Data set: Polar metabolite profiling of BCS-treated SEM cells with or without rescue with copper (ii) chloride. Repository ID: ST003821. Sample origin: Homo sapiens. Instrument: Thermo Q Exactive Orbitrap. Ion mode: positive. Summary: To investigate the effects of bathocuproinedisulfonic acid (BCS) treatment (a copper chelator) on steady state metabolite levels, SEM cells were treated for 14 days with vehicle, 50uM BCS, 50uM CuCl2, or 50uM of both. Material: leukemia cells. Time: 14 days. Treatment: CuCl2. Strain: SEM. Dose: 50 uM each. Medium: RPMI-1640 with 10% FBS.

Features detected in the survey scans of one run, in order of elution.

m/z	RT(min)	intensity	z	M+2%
230.139	4.28	1.2e5	-	-
197.044	4.28	1.0e5	-	-
146.081	4.28	1.0e5	-	-
114.055	4.28	9.8e4	-	-
246.114	4.31	1.4e5	-	-
127.075	4.31	9.9e4	-	-
107.385	4.31	7.1e4	-	-
196.061	4.31	6.5e4	-	-
90.218	4.33	1.3e5	-	-
442.037	4.33	1.2e5	-	-
274.274	4.33	1.2e5	-	-
226.159	4.33	9.6e4	-	-
219.174	4.33	9.4e4	-	-
353.206	4.33	9.1e4	-	-
254.121	4.33	8.5e4	-	-
187.071	4.35	1.2e5	-	-
150.000	4.35	1.2e5	-	-
90.055	4.35	8.7e4	-	-
154.086	4.35	8.5e4	-	-
356.278	4.35	7.3e4	-	-
80.049	4.38	1.1e5	-	-
290.123	4.38	1.0e5	-	-
301.102	4.38	8.9e4	-	-
158.118	4.38	8.5e4	-	-
200.164	4.38	8.2e4	-	-
204.086	4.38	8.2e4	-	-
185.117	4.38	8.2e4	-	-
277.091	4.38	8.0e4	-	-
177.055	4.38	7.4e4	-	-
202.107	4.40	4.2e5	-	-
353.116	4.40	2.4e5	-	-
810.051	4.40	2.0e5	-	-
436.932	4.40	1.6e5	-	-
328.010	4.40	1.0e5	-	-
353.021	4.40	8.0e4	-	-
252.105	4.40	7.4e4	-	-
843.939	4.43	5.6e5	-	-
136.062	4.43	2.4e5	-	-
610.178	4.43	8.7e4	-	-
150.128	4.45	2.6e5	-	-
